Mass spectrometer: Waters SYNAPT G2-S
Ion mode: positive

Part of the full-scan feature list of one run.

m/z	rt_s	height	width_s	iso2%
336.107	426	7.7e2	15	-
164.107	426	7.6e2	4	-
267.607	426	6.7e2	6	-
267.414	426	6.3e2	4	-
267.646	426	6.2e2	22	-
267.562	426	6.0e2	5	-
267.733	426	5.6e2	6	-
174.076	426	5.0e2	6	-
267.498	426	4.8e2	8	-
267.727	426	4.3e2	6	-
685.229	426	4.1e2	4	-
353.133	427	2.1e3	16	-
626.311	427	2.1e3	8	-
160.076	427	8.9e2	15	-
267.618	427	7.5e2	9	-
327.154	427	6.0e2	27	-
267.575	427	6.0e2	7	-
304.150	427	5.8e2	23	-
267.688	427	5.0e2	7	-
305.084	427	4.1e2	6	-
267.517	427	4.0e2	11	-
267.676	428	6.4e2	3	-
644.180	428	5.4e2	6	-
358.183	430	4.9e2	7	-
301.141	430	4.2e2	6	-
485.231	430	4.2e2	7	-
256.117	431	1.4e3	6	-
357.166	432	1.7e3	5	-
276.118	432	1.2e3	6	-
264.121	432	7.3e2	9	-
267.163	432	6.5e2	6	-
215.137	432	5.0e2	6	-
203.103	432	4.6e2	10	-
201.087	432	4.4e2	6	-
340.062	433	1.2e3	5	-
275.159	433	9.2e2	6	-
162.112	433	7.4e2	20	-
596.301	433	6.7e2	14	-
342.158	433	5.6e2	6	-
340.185	433	5.3e2	11	-
296.159	434	1.6e3	8	-
313.052	434	1.2e3	8	-
268.116	434	7.4e2	6	-
260.123	434	6.4e2	12	-
370.072	434	5.7e2	5	-
247.129	434	5.7e2	8	-
357.183	434	4.6e2	5	-
271.127	434	4.1e2	4	-
366.062	435	9.1e2	8	-
585.285	435	8.3e2	10	-
295.129	435	6.2e2	10	-
380.153	435	5.7e2	5	-
456.151	435	5.5e2	20	-
276.106	435	5.1e2	8	-
758.216	435	4.2e2	22	-
114.066	435	4.1e2	13	-
360.200	436	1.2e3	15	-
174.039	436	5.3e2	14	-
262.102	437	1.3e3	7	-
370.150	437	4.7e2	7	-
311.123	438	1.9e3	6	-
218.113	438	1.6e3	6	-
496.165	438	1.4e3	9	-
316.175	438	1.2e3	6	-
249.114	438	1.1e3	7	-
283.127	438	7.5e2	12	-
317.171	438	5.4e2	9	-
259.140	438	5.2e2	12	-
322.148	438	4.8e2	19	-
101.059	439	1.4e3	8	-
362.216	439	1.3e3	6	-
168.065	439	1.3e3	6	-
227.091	439	1.2e3	8	-
301.138	439	6.2e2	6	-
384.188	439	5.9e2	10	-
255.103	439	5.4e2	29	-
224.091	439	4.8e2	7	-
251.101	439	4.8e2	25	-
312.155	440	7.0e2	9	-
368.154	440	6.6e2	14	-
212.092	440	4.6e2	21	-
272.113	440	4.2e2	5	-
232.165	440	4.0e2	15	-
190.107	442	1.4e3	8	-
211.058	442	9.8e2	4	-
261.106	442	8.2e2	6	-
335.184	442	4.2e2	11	-
246.109	442	4.1e2	11	-
361.171	443	2.1e3	19	-
340.062	443	1.7e3	5	-
261.108	443	6.5e2	10	-
269.149	443	6.0e2	10	-
262.049	443	5.6e2	7	-
386.165	443	5.4e2	18	-
224.103	443	4.8e2	16	-
379.150	443	4.3e2	15	-
335.189	444	9.9e2	9	-
420.030	444	7.0e2	7	-
260.112	444	6.1e2	11	-
222.097	444	4.4e2	15	-
141.054	444	4.2e2	21	-
261.144	445	2.2e3	7	-
316.051	445	9.7e2	6	-
227.106	445	7.3e2	12	-
258.144	445	5.5e2	8	-
273.074	445	4.9e2	13	-
243.133	445	4.5e2	5	-
291.157	446	1.7e3	9	-
366.063	446	1.5e3	10	78
162.022	446	1.4e3	8	-
370.058	446	6.9e2	7	-
198.075	446	6.8e2	21	-
164.037	446	5.0e2	8	-
153.999	446	4.4e2	16	-
241.031	446	4.3e2	8	-
325.140	446	4.2e2	14	-
328.138	447	2.2e3	15	-
170.081	447	1.3e3	10	-
356.181	447	1.3e3	14	-
361.086	447	1.1e3	6	-
297.108	447	8.4e2	8	-
290.133	447	8.2e2	20	-
237.036	447	7.4e2	8	-
216.086	447	6.5e2	19	-
253.117	447	5.4e2	8	-
285.037	447	4.7e2	12	-
357.179	447	4.7e2	14	-
710.347	447	4.1e2	19	-
271.128	448	1.4e3	5	-
238.069	448	1.3e3	5	-
184.096	448	1.2e3	6	-
327.094	448	9.6e2	5	-
311.121	448	8.2e2	6	-
204.123	448	7.9e2	5	-
333.172	448	6.1e2	6	-
329.141	448	5.4e2	11	-
233.113	448	4.7e2	7	-
517.092	448	4.3e2	16	-
306.153	449	1.0e3	16	-
238.037	449	5.0e2	17	-
497.169	449	4.7e2	16	-
277.102	449	4.0e2	12	-
242.014	450	7.1e2	8	-
260.148	450	6.8e2	6	-
304.138	450	6.2e2	9	-
268.079	450	5.9e2	7	-
431.249	450	5.8e2	7	-
212.052	451	1.9e3	7	-
230.102	451	1.8e3	19	-
226.068	451	9.0e2	10	-
285.047	451	5.4e2	7	-
240.270	451	4.9e2	10	-
144.065	452	1.5e3	6	-
422.194	452	1.2e3	8	-
404.057	452	1.0e3	5	-
160.039	452	6.4e2	5	-
234.097	452	6.4e2	30	-
178.050	452	6.0e2	7	-
188.034	452	4.6e2	7	-
348.089	452	4.6e2	11	-
184.060	452	4.1e2	7	-
305.076	454	2.2e3	5	-
266.032	454	1.6e3	8	-
290.087	454	1.6e3	19	-
440.212	454	1.1e3	32	-
227.102	454	8.7e2	25	-
274.059	454	7.6e2	10	-
308.096	454	5.5e2	9	-
364.065	454	4.9e2	8	-
302.133	454	4.8e2	13	-
289.147	454	4.7e2	5	-
438.243	454	4.4e2	6	-
302.158	455	1.8e3	7	-
511.248	455	1.1e3	16	-
315.153	455	5.1e2	19	-
211.071	456	1.0e3	37	-
265.084	456	6.7e2	9	-
636.084	456	5.5e2	6	-
212.104	456	5.2e2	10	-
338.142	456	4.1e2	31	-
176.091	457	1.7e3	6	-
116.070	457	1.4e3	38	-
177.123	457	5.0e2	29	-
288.082	457	4.4e2	20	-
303.165	457	4.3e2	10	-
344.133	458	1.0e3	10	-
231.067	458	9.8e2	6	-
207.065	458	7.1e2	4	-
126.022	458	6.8e2	17	-
248.094	458	6.4e2	7	-
425.237	458	5.8e2	7	-
256.093	458	5.7e2	5	-
312.104	458	5.5e2	6	-
246.157	458	4.7e2	12	-
233.149	458	4.7e2	12	-
255.064	459	1.9e3	6	-
151.075	459	1.0e3	8	-
168.101	459	8.8e2	11	-
472.108	459	5.5e2	11	-
259.092	460	1.2e3	23	-
255.083	461	7.2e2	7	-
102.055	461	4.6e2	6	-
365.142	461	4.1e2	16	-
142.050	462	1.5e3	6	-
204.032	462	5.6e2	5	-
277.104	462	4.8e2	10	-
155.081	463	1.5e3	22	-
598.280	463	6.9e2	21	-
333.173	463	5.7e2	10	-
569.273	463	5.0e2	17	-
360.127	464	1.6e3	5	-
270.101	464	7.7e2	14	-
301.151	464	5.7e2	10	-
197.139	464	5.5e2	7	-
613.055	464	5.2e2	9	-
304.139	464	4.9e2	7	-
277.101	464	4.2e2	10	-
288.144	465	2.2e3	8	-
213.076	465	1.5e3	5	-
195.043	465	7.9e2	6	-
129.055	465	6.0e2	4	-
109.076	465	5.4e2	18	-
247.128	465	5.2e2	5	-
231.085	465	4.4e2	4	-
408.178	466	7.0e2	8	-
148.060	466	5.7e2	10	-
758.217	466	4.6e2	15	-
447.090	467	8.0e2	6	-
347.153	467	4.1e2	4	-
568.270	468	2.1e3	20	-
319.161	468	1.3e3	9	-
258.096	468	9.2e2	8	-
300.151	468	7.7e2	6	-
271.058	468	7.3e2	5	-
623.122	468	5.8e2	10	-
276.108	468	5.6e2	5	-
231.097	470	2.2e3	23	-
179.070	470	1.1e3	7	-
268.136	470	8.2e2	14	-
197.080	470	5.2e2	17	-
127.086	470	5.1e2	15	-
192.101	471	2.2e3	9	-
196.060	471	1.8e3	25	-
342.117	471	1.4e3	8	-
786.361	471	1.1e3	6	-
295.128	471	8.8e2	5	-
333.165	471	8.7e2	24	-
129.066	471	5.8e2	8	-
227.100	471	5.2e2	17	-
111.055	471	5.1e2	12	-
195.076	471	4.3e2	30	-
213.087	472	1.1e3	19	-
317.170	472	1.0e3	11	-
377.164	472	6.5e2	8	-
253.076	472	6.0e2	15	-
411.221	472	4.6e2	5	-
455.116	473	1.3e3	6	-
542.255	473	1.0e3	12	-
439.140	473	9.0e2	9	-
450.126	473	8.6e2	18	-
387.221	473	7.5e2	6	-
281.112	473	5.9e2	9	-
352.183	473	5.8e2	9	-
671.307	473	4.3e2	12	-
253.079	473	4.1e2	17	-
324.156	473	4.0e2	10	-
199.060	474	2.1e3	6	-
272.112	474	7.0e2	8	-
252.053	474	6.3e2	10	-
115.039	474	6.0e2	9	-
217.070	475	1.9e3	5	-
114.066	475	1.5e3	15	-
163.060	475	1.1e3	15	-
181.108	475	8.4e2	10	-
328.184	475	7.9e2	4	-
315.128	475	7.2e2	6	-
180.102	475	7.0e2	8	-
203.054	475	6.7e2	5	-
192.076	475	5.4e2	8	-
475.103	475	5.3e2	6	-
271.061	475	4.0e2	9	-
110.071	476	2.2e3	9	-
156.076	476	1.9e3	10	-
455.128	476	1.1e3	13	-
302.134	476	9.9e2	13	-
164.081	476	7.9e2	9	-
171.076	476	7.9e2	26	-
141.101	476	6.2e2	7	-
209.102	476	4.4e2	12	-
241.080	476	4.0e2	13	-
126.055	477	2.3e3	44	-
384.150	477	1.5e3	5	-
313.138	477	1.5e3	15	-
311.123	477	1.4e3	7	-
410.165	477	1.1e3	16	-
310.175	477	8.7e2	45	-
244.139	477	8.7e2	5	-
342.120	477	8.5e2	6	-
323.126	477	6.8e2	6	-
180.076	477	6.1e2	15	-
309.144	477	5.8e2	8	-
522.201	477	5.7e2	11	-
289.090	477	5.3e2	8	-
242.113	477	4.3e2	17	-
482.147	477	4.0e2	15	-
271.067	477	4.0e2	13	-
543.129	478	2.1e3	13	-
127.039	478	8.5e2	20	-
204.133	478	6.8e2	13	-
329.061	478	6.5e2	10	-
458.470	478	4.2e2	63	-
622.842	479	1.9e3	5	-
347.071	479	1.4e3	6	-
134.045	479	6.7e2	15	-
122.071	479	6.3e2	8	-
682.237	479	5.6e2	4	-
280.137	479	5.5e2	14	-
258.143	479	5.0e2	9	-
158.056	479	4.7e2	5	-
295.103	479	4.5e2	11	-
351.174	480	1.8e3	11	-
223.118	480	1.7e3	5	-
430.169	480	1.4e3	5	-
237.134	480	9.9e2	5	-
771.359	480	9.4e2	6	-
131.045	480	6.2e2	5	-
138.055	480	6.1e2	21	-
370.132	480	5.4e2	8	-
267.107	480	5.3e2	5	-
684.201	480	5.2e2	10	-
218.101	480	4.8e2	8	-
376.195	481	8.9e2	8	-
100.039	481	6.9e2	5	-
256.092	481	5.1e2	6	-
154.086	481	5.1e2	20	-
195.113	482	1.3e3	7	-
240.087	482	1.0e3	4	-
432.115	482	1.0e3	13	-
140.034	482	9.1e2	5	-
343.062	482	8.8e2	7	-
355.073	482	8.2e2	9	-
122.024	482	7.9e2	4	-
759.218	482	4.5e2	35	-
298.122	483	1.4e3	13	-
323.159	483	9.7e2	6	-
491.078	483	9.6e2	14	-
278.094	483	6.8e2	12	-
281.111	483	6.3e2	4	-
168.102	483	4.3e2	7	-
376.122	484	1.5e3	6	-
330.080	484	1.1e3	6	-
137.060	484	1.1e3	12	-
156.065	484	9.8e2	39	-
304.150	484	9.2e2	17	-
170.080	484	7.7e2	27	-
253.154	484	7.6e2	12	-
154.049	484	7.5e2	5	-
397.053	484	7.4e2	6	-
136.039	484	6.2e2	5	-
242.102	484	5.6e2	11	-
233.113	484	5.0e2	10	-
236.149	484	4.9e2	13	-
126.091	484	4.3e2	23	-
144.065	486	2.0e3	7	-
162.076	486	9.4e2	15	-
421.142	486	7.2e2	7	-
256.117	486	6.6e2	30	-
584.261	486	5.9e2	13	-
749.279	487	1.1e3	6	-
813.371	487	9.0e2	7	-
306.112	487	4.4e2	19	-
228.088	487	4.2e2	8	-
320.169	488	1.1e3	6	-
370.134	488	8.7e2	4	-
284.330	488	7.8e2	53	-
334.337	488	7.6e2	65	-
655.272	488	7.3e2	8	-
313.112	488	5.5e2	13	-
426.220	488	4.0e2	11	-
391.026	489	1.9e3	5	-
166.086	489	9.4e2	17	-
457.111	489	6.8e2	6	-
296.160	489	6.4e2	11	-
332.155	489	4.6e2	7	-
129.018	489	4.1e2	13	-
375.052	490	1.8e3	6	-
141.018	490	1.8e3	4	-
292.102	490	1.2e3	8	-
330.117	490	1.2e3	11	-
361.365	490	8.4e2	69	-
205.053	490	6.7e2	5	-
353.071	490	5.6e2	9	-
112.076	490	5.3e2	5	-
208.027	490	4.1e2	14	-
329.046	491	2.1e3	7	-
252.072	491	1.9e3	4	-
136.061	491	1.6e3	5	-
584.266	491	6.9e2	15	-
219.096	491	5.0e2	6	-
429.185	491	4.5e2	10	-
